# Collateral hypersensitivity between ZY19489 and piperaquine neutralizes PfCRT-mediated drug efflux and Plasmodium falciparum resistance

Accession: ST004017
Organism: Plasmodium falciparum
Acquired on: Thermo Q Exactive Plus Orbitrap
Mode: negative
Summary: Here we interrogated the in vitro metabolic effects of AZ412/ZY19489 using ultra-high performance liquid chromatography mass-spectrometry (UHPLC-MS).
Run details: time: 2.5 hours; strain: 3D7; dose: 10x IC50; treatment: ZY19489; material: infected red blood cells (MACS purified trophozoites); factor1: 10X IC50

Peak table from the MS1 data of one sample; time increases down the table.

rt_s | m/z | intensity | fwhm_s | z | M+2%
1275 | 377.253 | 3.1e5 | 6 | 1 | 31
1275 | 361.259 | 2.4e5 | 9 | 1 | -
1275 | 384.277 | 1.4e5 | 6 | - | -
1275 | 338.271 | 1.0e5 | 8 | - | -
1275 | 333.246 | 9.2e4 | 5 | - | -
1275 | 471.418 | 8.8e4 | 18 | - | -
1275 | 526.424 | 6.7e4 | 9 | - | -
1275 | 354.286 | 6.0e4 | 12 | - | -
1275 | 610.592 | 6.0e4 | 10 | - | -
1275 | 433.358 | 5.5e4 | 6 | - | -
1275 | 399.267 | 5.4e4 | 4 | - | -
1276 | 415.356 | 3.0e5 | 8 | 1 | -
1276 | 457.358 | 6.7e4 | 6 | - | -
1276 | 556.471 | 6.4e4 | 14 | - | -
1276 | 499.433 | 6.2e4 | 8 | - | -
1276 | 429.299 | 5.3e5 | 5 | 1 | 10
1276 | 453.335 | 4.2e5 | 7 | 1 | -
1276 | 430.330 | 2.3e5 | 8 | 1 | -
1276 | 404.307 | 1.8e5 | 6 | - | -
1276 | 484.377 | 1.5e5 | 8 | 1 | -
1276 | 361.251 | 1.3e5 | 5 | - | -
1276 | 405.254 | 9.4e4 | 6 | - | -
1276 | 381.314 | 6.9e4 | 9 | - | -
1276 | 401.259 | 6.2e4 | 6 | - | -
1276 | 559.360 | 5.6e4 | 5 | - | -
1276 | 421.381 | 5.5e4 | 5 | - | -
1277 | 368.330 | 1.4e5 | 5 | - | -
1277 | 258.208 | 1.1e5 | 6 | - | -
1277 | 427.356 | 1.1e5 | 8 | - | -
1277 | 415.283 | 6.6e4 | 8 | - | -
1277 | 406.304 | 6.0e4 | 5 | - | -
1277 | 263.166 | 5.7e4 | 4 | - | -
1278 | 444.346 | 2.3e5 | 8 | 1 | -
1278 | 461.317 | 9.4e4 | 7 | - | -
1278 | 485.361 | 3.1e5 | 17 | 1 | -
1278 | 376.272 | 2.5e5 | 5 | 1 | -
1278 | 403.319 | 1.4e5 | 39 | - | -
1278 | 368.282 | 1.3e5 | 18 | - | -
1278 | 870.405 | 8.7e4 | 5 | 1 | -
1278 | 416.314 | 8.4e4 | 7 | - | -
1278 | 613.544 | 8.4e4 | 7 | - | -
1278 | 420.302 | 8.0e4 | 7 | - | -
1278 | 299.224 | 6.9e4 | 11 | - | -
1278 | 467.281 | 6.2e4 | 5 | - | -
1279 | 424.345 | 2.8e5 | 8 | 1 | -
1279 | 375.267 | 1.5e5 | 5 | - | -
1279 | 378.339 | 1.5e5 | 8 | - | -
1279 | 476.321 | 1.1e5 | 5 | - | -
1279 | 417.222 | 1.0e5 | 4 | - | -
1279 | 376.264 | 5.7e5 | 5 | 1 | 30
1279 | 433.310 | 4.7e5 | 6 | 1 | -
1279 | 386.293 | 4.3e5 | 6 | 1 | -
1279 | 403.298 | 2.9e5 | 6 | 1 | -
1279 | 414.316 | 2.4e5 | 6 | - | -
1279 | 477.318 | 2.3e5 | 5 | 1 | -
1279 | 374.235 | 1.9e5 | 5 | 1 | -
1279 | 489.279 | 1.3e5 | 5 | 1 | -
1280 | 493.330 | 3.5e5 | 6 | 1 | -
1280 | 455.314 | 2.2e5 | 10 | 1 | -
1280 | 510.429 | 9.7e4 | 6 | - | -
1280 | 411.244 | 7.9e4 | 4 | - | -
1280 | 428.340 | 5.9e4 | 5 | - | -
1280 | 672.191 | 5.7e5 | 8 | 1 | -
1280 | 391.275 | 2.7e5 | 6 | 1 | 34
1280 | 702.217 | 1.3e5 | 8 | - | -
1280 | 570.153 | 9.9e4 | 8 | 1 | -
1280 | 469.286 | 5.5e4 | 4 | - | -
1281 | 644.196 | 4.8e5 | 7 | 1 | -
1281 | 269.213 | 4.4e5 | 5 | 1 | -
1281 | 399.361 | 3.1e5 | 6 | - | -
1281 | 623.170 | 7.6e4 | 7 | 2 | -
1281 | 570.171 | 6.7e4 | 6 | - | -
1282 | 650.141 | 1.8e5 | 9 | 1 | 33
1282 | 630.180 | 1.5e5 | 6 | 1 | -
1282 | 406.262 | 7.5e4 | 6 | - | -
1282 | 790.129 | 4.7e5 | 9 | 1 | 10
1282 | 710.153 | 2.4e5 | 9 | 1 | -
1282 | 660.170 | 2.4e5 | 9 | 1 | -
1282 | 668.173 | 9.4e4 | 9 | 1 | -
1282 | 677.185 | 6.0e4 | 9 | - | -
1282 | 703.221 | 5.7e4 | 7 | - | -
1282 | 558.331 | 5.4e4 | 7 | - | -
1283 | 393.314 | 2.9e5 | 9 | 1 | -
1283 | 972.474 | 2.8e5 | 7 | 1 | 23
1283 | 472.414 | 1.5e5 | 12 | 1 | -
1283 | 433.329 | 1.4e5 | 6 | - | -
1283 | 471.313 | 9.8e4 | 12 | - | -
1283 | 412.393 | 8.2e4 | 10 | - | -
1283 | 313.251 | 6.8e4 | 6 | - | -
1283 | 696.168 | 6.1e4 | 9 | - | -
1283 | 299.260 | 5.3e5 | 9 | 1 | -
1283 | 393.279 | 4.0e5 | 12 | 1 | -
1283 | 615.172 | 1.4e5 | 11 | 1 | -
1283 | 511.377 | 1.2e5 | 8 | - | -
1283 | 578.492 | 8.3e4 | 23 | 1 | -
1283 | 470.316 | 7.8e4 | 12 | - | -
1283 | 424.356 | 7.2e4 | 7 | - | -
1283 | 417.309 | 6.6e4 | 6 | - | -
1284 | 306.209 | 3.3e5 | 5 | 1 | -
1284 | 371.329 | 1.5e5 | 9 | 1 | -
1284 | 477.371 | 8.1e4 | 17 | - | -
1284 | 448.356 | 6.5e4 | 8 | - | -
1285 | 445.355 | 1.5e5 | 12 | 1 | -
1285 | 499.341 | 7.8e4 | 33 | - | -
1285 | 533.434 | 6.4e4 | 5 | - | -
1285 | 403.308 | 4.7e5 | 11 | 1 | -
1285 | 401.340 | 2.4e5 | 21 | 1 | -
1285 | 361.272 | 8.2e4 | 6 | - | -
1286 | 465.335 | 4.6e5 | 6 | 1 | -
1286 | 407.270 | 1.8e5 | 6 | 1 | 37
1286 | 537.393 | 1.2e5 | 14 | 1 | -
1286 | 341.282 | 1.3e5 | 7 | - | -
1286 | 403.275 | 1.3e5 | 11 | - | -
1286 | 395.276 | 1.2e5 | 12 | - | -
1286 | 416.304 | 9.7e4 | 11 | - | -
1286 | 550.461 | 7.2e4 | 6 | - | -
1286 | 573.375 | 6.4e4 | 5 | - | -
1287 | 425.303 | 5.3e5 | 6 | 1 | -
1287 | 337.207 | 3.5e5 | 5 | 1 | -
1287 | 334.242 | 2.4e5 | 5 | - | -
1287 | 378.249 | 2.0e5 | 5 | - | -
1287 | 542.456 | 1.3e5 | 56 | 1 | -
1287 | 527.445 | 7.2e4 | 19 | - | -
1287 | 630.534 | 7.1e4 | 4 | - | -
1287 | 523.450 | 5.7e4 | 11 | - | -
1287 | 364.299 | 5.6e4 | 4 | - | -
1288 | 519.401 | 5.2e5 | 7 | 1 | -
1288 | 771.686 | 3.7e5 | 6 | 1 | 14
1288 | 509.364 | 3.0e5 | 7 | 1 | -
1288 | 495.380 | 2.6e5 | 7 | 1 | -
1288 | 518.405 | 2.4e5 | 7 | - | -
1288 | 309.256 | 1.6e5 | 6 | - | -
1288 | 374.256 | 1.2e5 | 6 | - | -
1288 | 377.253 | 1.1e5 | 6 | - | -
1288 | 374.293 | 5.6e4 | 5 | - | -
1288 | 474.398 | 5.3e5 | 7 | - | -
1288 | 407.330 | 4.7e5 | 6 | 1 | -
1288 | 404.307 | 1.9e5 | 5 | - | -
1288 | 339.303 | 8.9e4 | 31 | - | -
1288 | 306.245 | 8.5e4 | 5 | - | -
1288 | 361.189 | 8.4e4 | 5 | - | -
1288 | 406.304 | 7.2e4 | 5 | - | -
1288 | 502.388 | 6.4e4 | 7 | - | -
1288 | 827.761 | 5.8e4 | 4 | - | -
1289 | 363.267 | 7.1e4 | 7 | - | -
1289 | 304.229 | 1.4e5 | 6 | 1 | -
1290 | 415.356 | 2.8e5 | 8 | 1 | -
1290 | 445.322 | 1.9e5 | 10 | 1 | -
1290 | 290.214 | 1.8e5 | 5 | 1 | -
1290 | 373.264 | 1.5e5 | 10 | 1 | 36
1290 | 471.346 | 1.2e5 | 52 | - | -
1290 | 307.196 | 4.9e5 | 5 | 1 | -
1290 | 412.320 | 1.1e5 | 6 | - | -
1290 | 487.377 | 8.6e4 | 37 | - | -
1290 | 372.314 | 7.5e4 | 7 | - | -
1290 | 597.307 | 6.2e4 | 5 | - | -
1291 | 653.304 | 4.2e5 | 5 | 1 | -
1291 | 495.346 | 2.6e5 | 7 | 1 | -
1291 | 507.382 | 7.2e4 | 15 | - | -
1291 | 373.309 | 5.6e4 | 19 | - | -
1292 | 342.266 | 1.8e5 | 7 | 1 | -
1292 | 489.279 | 8.9e4 | 5 | - | -
1292 | 330.266 | 7.8e4 | 7 | - | -
1292 | 539.445 | 6.2e4 | 12 | - | -
1293 | 487.264 | 1.2e5 | 5 | 1 | -
1293 | 485.223 | 9.3e4 | 14 | - | -
1293 | 468.335 | 6.2e4 | 7 | - | -
1294 | 528.476 | 3.1e5 | 7 | 1 | -
1294 | 759.569 | 6.0e4 | 37 | - | -
1295 | 485.434 | 1.2e5 | 22 | 1 | -
1295 | 418.294 | 8.7e4 | 5 | - | -
1295 | 332.225 | 7.2e4 | 11 | - | -
1295 | 297.281 | 7.1e4 | 14 | - | -
1295 | 401.304 | 5.0e5 | 9 | 1 | -
1295 | 271.229 | 4.5e5 | 5 | 1 | -
1295 | 465.306 | 1.7e5 | 11 | 1 | -
1295 | 349.251 | 7.9e4 | 6 | - | -
1295 | 397.334 | 6.9e4 | 16 | - | -
1296 | 467.387 | 1.2e5 | 8 | 1 | -
1296 | 500.409 | 9.7e4 | 9 | - | -
1296 | 483.275 | 7.1e4 | 5 | - | -
1296 | 421.382 | 5.7e4 | 6 | - | -
1296 | 313.240 | 1.1e5 | 15 | - | -
1296 | 582.451 | 7.7e4 | 8 | - | -
1297 | 568.508 | 4.5e5 | 15 | 1 | 7
1297 | 389.253 | 1.3e5 | 5 | - | -
1297 | 611.156 | 1.3e5 | 5 | 1 | -
1297 | 552.403 | 7.6e4 | 20 | - | -
1297 | 457.358 | 6.9e4 | 6 | - | -
1297 | 366.228 | 6.4e4 | 4 | - | -
1298 | 346.242 | 4.5e5 | 5 | 1 | -
1298 | 390.249 | 2.7e5 | 5 | 1 | -
1298 | 345.245 | 1.1e5 | 5 | - | -
1298 | 783.698 | 8.0e4 | 4 | 1 | 72
1298 | 630.525 | 6.7e4 | 14 | - | -
1298 | 554.456 | 1.7e5 | 8 | 1 | -
1298 | 435.355 | 6.6e4 | 8 | - | -
1298 | 849.781 | 6.1e4 | 3 | - | -
1299 | 443.386 | 1.8e5 | 9 | 1 | -
1299 | 381.233 | 1.7e5 | 5 | - | -
